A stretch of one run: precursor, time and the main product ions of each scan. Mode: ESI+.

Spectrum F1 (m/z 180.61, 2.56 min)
MZ:180.86; h:32
MZ:166.31; h:35
MZ:162.57; h:100
MZ:149.37; h:5
MZ:148.65; h:40
MZ:136.69; h:5
MZ:135.95; h:5
MZ:134.69; h:10
MZ:122.78; h:43
MZ:120.74; h:11
MZ:108.81; h:7
MZ:106.84; h:7
MZ:105.82; h:8
MZ:104.93; h:4
MZ:92.95; h:11

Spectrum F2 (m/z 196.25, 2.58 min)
MZ:194.66; h:4
MZ:181.44; h:53
MZ:180.48; h:8
MZ:179.53; h:6
MZ:178.56; h:2
MZ:169.18; h:4
MZ:163.58; h:100
MZ:162.54; h:13

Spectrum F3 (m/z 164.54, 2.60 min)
MZ:164.67; h:8
MZ:150.37; h:100
MZ:149.59; h:55
MZ:145.92; h:14
MZ:134.83; h:8
MZ:133.48; h:23
MZ:132.67; h:31
MZ:131.64; h:8
MZ:126.47; h:7
MZ:120.57; h:14
MZ:119.47; h:14
MZ:118.81; h:7
MZ:112.48; h:9
MZ:107.87; h:5
MZ:104.61; h:7
MZ:103.64; h:4
MZ:89.52; h:6
MZ:56.82; h:7

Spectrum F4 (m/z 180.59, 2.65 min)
MZ:180.83; h:25
MZ:166.26; h:21
MZ:165.51; h:21
MZ:162.70; h:40
MZ:154.29; h:3
MZ:150.82; h:11
MZ:149.26; h:8
MZ:148.60; h:100
MZ:144.60; h:4
MZ:136.81; h:3
MZ:134.56; h:18
MZ:122.71; h:11
MZ:121.88; h:7
MZ:104.59; h:17

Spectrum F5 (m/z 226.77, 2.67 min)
MZ:226.62; h:71
MZ:224.71; h:27
MZ:223.47; h:8
MZ:209.68; h:8
MZ:208.74; h:100
MZ:196.98; h:11
MZ:190.47; h:20
MZ:189.31; h:9
MZ:185.83; h:42
MZ:184.64; h:9
MZ:181.51; h:11
MZ:180.89; h:17
MZ:167.92; h:8
MZ:166.73; h:17
MZ:165.82; h:17
MZ:134.83; h:33
MZ:113.68; h:25
MZ:83.74; h:8

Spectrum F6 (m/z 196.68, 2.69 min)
MZ:196.91; h:23
MZ:194.68; h:3
MZ:188.51; h:3
MZ:182.45; h:9
MZ:181.36; h:61
MZ:179.97; h:6
MZ:178.85; h:16
MZ:177.89; h:11
MZ:168.49; h:7
MZ:164.63; h:36
MZ:163.63; h:100
MZ:162.79; h:40
MZ:132.98; h:11
MZ:112.65; h:9
MZ:96.88; h:5
MZ:82.71; h:2

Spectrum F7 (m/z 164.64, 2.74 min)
MZ:164.95; h:55
MZ:152.83; h:6
MZ:151.54; h:15
MZ:150.55; h:97
MZ:149.80; h:32
MZ:146.71; h:40
MZ:134.89; h:20
MZ:133.74; h:46
MZ:132.66; h:100
MZ:131.65; h:65
MZ:122.74; h:5
MZ:119.56; h:19
MZ:117.67; h:28
MZ:106.72; h:5
MZ:104.58; h:16
MZ:88.75; h:12

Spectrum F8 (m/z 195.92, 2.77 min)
MZ:196.10; h:4
MZ:182.49; h:2
MZ:181.42; h:70
MZ:180.19; h:3
MZ:178.84; h:11
MZ:177.49; h:2
MZ:176.75; h:6
MZ:163.59; h:100
MZ:162.67; h:7
MZ:161.84; h:2
MZ:136.78; h:2

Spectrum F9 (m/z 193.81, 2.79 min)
MZ:194.06; h:15
MZ:179.42; h:75
MZ:178.28; h:12
MZ:175.54; h:10
MZ:174.76; h:35
MZ:161.51; h:100
MZ:158.65; h:5
MZ:134.77; h:9
MZ:133.20; h:4
MZ:116.79; h:8
MZ:105.94; h:6

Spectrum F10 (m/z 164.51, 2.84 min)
MZ:164.47; h:16
MZ:150.53; h:77
MZ:149.53; h:100
MZ:148.49; h:6
MZ:146.85; h:12
MZ:145.93; h:12
MZ:134.58; h:10
MZ:133.67; h:32
MZ:132.76; h:52
MZ:131.48; h:72
MZ:130.63; h:7
MZ:121.89; h:7
MZ:120.95; h:4
MZ:119.54; h:11
MZ:118.69; h:10
MZ:117.62; h:10
MZ:108.78; h:14
MZ:105.03; h:31

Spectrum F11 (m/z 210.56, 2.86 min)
MZ:195.67; h:23
MZ:194.75; h:7
MZ:193.85; h:19
MZ:192.88; h:66
MZ:182.81; h:34
MZ:181.74; h:16
MZ:177.60; h:61
MZ:174.68; h:20
MZ:166.69; h:45
MZ:164.23; h:31
MZ:153.92; h:9
MZ:150.56; h:7
MZ:149.90; h:67
MZ:148.85; h:100
MZ:146.68; h:13
MZ:109.00; h:30
MZ:82.20; h:14
MZ:80.72; h:13

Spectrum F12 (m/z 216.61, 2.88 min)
MZ:216.65; h:23
MZ:204.23; h:25
MZ:202.68; h:51
MZ:201.52; h:6
MZ:198.62; h:100
MZ:187.72; h:14
MZ:184.76; h:43
MZ:180.20; h:6
MZ:170.63; h:16
MZ:159.65; h:7
MZ:155.11; h:20
MZ:141.49; h:12
MZ:112.91; h:7
MZ:82.97; h:10

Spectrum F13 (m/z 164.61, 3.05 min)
MZ:164.99; h:38
MZ:150.51; h:84
MZ:149.50; h:44
MZ:146.76; h:52
MZ:145.65; h:5
MZ:136.84; h:13
MZ:133.68; h:47
MZ:132.57; h:100
MZ:131.82; h:23
MZ:131.05; h:27
MZ:121.66; h:9
MZ:119.50; h:55
MZ:117.13; h:23
MZ:107.72; h:8
MZ:106.73; h:4
MZ:105.45; h:8
MZ:94.77; h:7
MZ:92.71; h:10

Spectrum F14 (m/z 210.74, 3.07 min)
MZ:211.05; h:10
MZ:192.71; h:26
MZ:191.72; h:8
MZ:182.88; h:39
MZ:178.40; h:23
MZ:174.38; h:5
MZ:166.79; h:49
MZ:165.71; h:8
MZ:153.54; h:3
MZ:152.38; h:3
MZ:150.81; h:29
MZ:148.85; h:100
MZ:136.34; h:8
MZ:134.82; h:5
MZ:94.81; h:6
MZ:70.04; h:14

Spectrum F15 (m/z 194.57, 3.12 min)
MZ:180.70; h:11
MZ:179.52; h:100
MZ:176.75; h:16
MZ:175.74; h:15
MZ:166.57; h:3
MZ:162.91; h:16
MZ:161.51; h:63
MZ:152.82; h:5
MZ:150.62; h:8
MZ:148.68; h:2
MZ:147.43; h:3
MZ:134.61; h:3
MZ:132.60; h:17
MZ:118.62; h:5
MZ:104.50; h:3
MZ:88.34; h:10
MZ:85.53; h:6

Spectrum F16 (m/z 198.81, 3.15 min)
MZ:198.80; h:31
MZ:183.23; h:16
MZ:180.71; h:100
MZ:179.45; h:6
MZ:170.68; h:8
MZ:169.83; h:14
MZ:166.34; h:62
MZ:162.79; h:27
MZ:153.25; h:14
MZ:140.62; h:9
MZ:128.63; h:5
MZ:122.53; h:13
MZ:120.92; h:9
MZ:113.78; h:29
MZ:110.74; h:8
MZ:92.96; h:5
MZ:85.77; h:9
MZ:84.59; h:7

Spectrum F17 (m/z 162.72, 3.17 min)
MZ:162.85; h:100
MZ:149.50; h:20
MZ:148.49; h:33
MZ:144.97; h:7
MZ:144.26; h:72
MZ:135.62; h:51
MZ:134.76; h:18
MZ:130.62; h:90
MZ:128.84; h:40
MZ:118.73; h:12
MZ:108.56; h:20
MZ:106.67; h:64
MZ:104.88; h:46
MZ:102.56; h:19
MZ:88.49; h:38
MZ:78.66; h:12

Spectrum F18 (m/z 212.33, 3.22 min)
MZ:212.16; h:27
MZ:197.84; h:11
MZ:194.73; h:95
MZ:193.62; h:22
MZ:182.58; h:7
MZ:180.83; h:12
MZ:176.87; h:100
MZ:166.00; h:9
MZ:150.66; h:18
MZ:149.65; h:15
MZ:85.82; h:8

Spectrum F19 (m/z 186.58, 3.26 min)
MZ:186.86; h:18
MZ:172.52; h:22
MZ:171.40; h:19
MZ:168.75; h:100
MZ:167.54; h:76
MZ:158.71; h:8
MZ:154.68; h:78
MZ:153.79; h:5
MZ:144.95; h:15
MZ:136.82; h:8
MZ:130.61; h:3
MZ:115.70; h:17
MZ:80.76; h:7

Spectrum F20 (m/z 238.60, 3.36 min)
MZ:238.57; h:21
MZ:222.04; h:6
MZ:220.88; h:6
MZ:220.19; h:12
MZ:208.99; h:13
MZ:206.76; h:10
MZ:203.14; h:6
MZ:196.89; h:8
MZ:194.74; h:21
MZ:168.71; h:20
MZ:163.65; h:10
MZ:162.82; h:100
MZ:162.04; h:53
MZ:158.53; h:8
MZ:149.05; h:12
MZ:98.81; h:15
MZ:94.79; h:10
MZ:84.94; h:10

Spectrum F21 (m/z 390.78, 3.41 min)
MZ:278.63; h:85
MZ:260.47; h:18
MZ:259.87; h:3
MZ:256.87; h:2
MZ:166.71; h:56
MZ:166.11; h:2
MZ:148.91; h:100
MZ:112.58; h:5

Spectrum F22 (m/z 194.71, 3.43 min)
MZ:194.86; h:48
MZ:180.58; h:28
MZ:179.44; h:100
MZ:178.23; h:22
MZ:177.46; h:4
MZ:176.79; h:30
MZ:176.09; h:29
MZ:166.59; h:11
MZ:164.59; h:13
MZ:162.76; h:19
MZ:161.81; h:43
MZ:159.05; h:15
MZ:150.75; h:3
MZ:149.23; h:9
MZ:132.74; h:9
MZ:120.83; h:17

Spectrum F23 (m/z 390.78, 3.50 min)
MZ:278.67; h:69
MZ:277.93; h:3
MZ:260.36; h:20
MZ:259.50; h:3
MZ:166.65; h:54
MZ:148.89; h:100
MZ:112.58; h:3

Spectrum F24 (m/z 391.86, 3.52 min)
MZ:279.78; h:3
MZ:278.63; h:86
MZ:260.61; h:18
MZ:259.88; h:12
MZ:166.62; h:45
MZ:149.91; h:2
MZ:148.90; h:100
MZ:112.66; h:4

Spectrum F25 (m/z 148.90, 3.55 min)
MZ:148.78; h:48
MZ:138.59; h:6
MZ:136.18; h:8
MZ:134.39; h:100
MZ:130.92; h:24
MZ:129.69; h:15
MZ:120.69; h:16
MZ:116.55; h:75
MZ:115.58; h:7
MZ:89.78; h:3
MZ:86.89; h:6
MZ:84.46; h:3

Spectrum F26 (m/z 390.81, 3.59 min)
MZ:278.65; h:68
MZ:277.65; h:4
MZ:260.44; h:18
MZ:259.59; h:5
MZ:166.67; h:43
MZ:148.89; h:100
MZ:112.51; h:5

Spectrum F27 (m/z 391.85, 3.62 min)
MZ:278.61; h:71
MZ:260.53; h:22
MZ:259.88; h:12
MZ:167.56; h:2
MZ:166.64; h:55
MZ:149.98; h:2
MZ:148.91; h:100

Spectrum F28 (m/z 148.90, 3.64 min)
MZ:148.85; h:81
MZ:138.17; h:32
MZ:135.74; h:6
MZ:134.41; h:76
MZ:130.71; h:12
MZ:129.76; h:5
MZ:120.46; h:6
MZ:116.65; h:100
MZ:115.97; h:46
MZ:104.48; h:25
MZ:102.70; h:9
MZ:100.38; h:4
MZ:42.75; h:5

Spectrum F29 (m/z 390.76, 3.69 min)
MZ:278.63; h:69
MZ:260.41; h:17
MZ:166.62; h:43
MZ:148.87; h:100
MZ:112.60; h:4

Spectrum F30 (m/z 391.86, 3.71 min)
MZ:279.78; h:4
MZ:278.64; h:92
MZ:260.31; h:22
MZ:259.11; h:2
MZ:166.63; h:42
MZ:148.88; h:100
MZ:112.60; h:3

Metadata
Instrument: LCQ Advantage
This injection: treatment: taurolithocholic acid (TLCA); run type: medium control
Title: Biofilm inhibitor taurolithocholic acid alters colony morphology, specialized metabolism, and virulence of Pseudomonas aeruginosa
MassIVE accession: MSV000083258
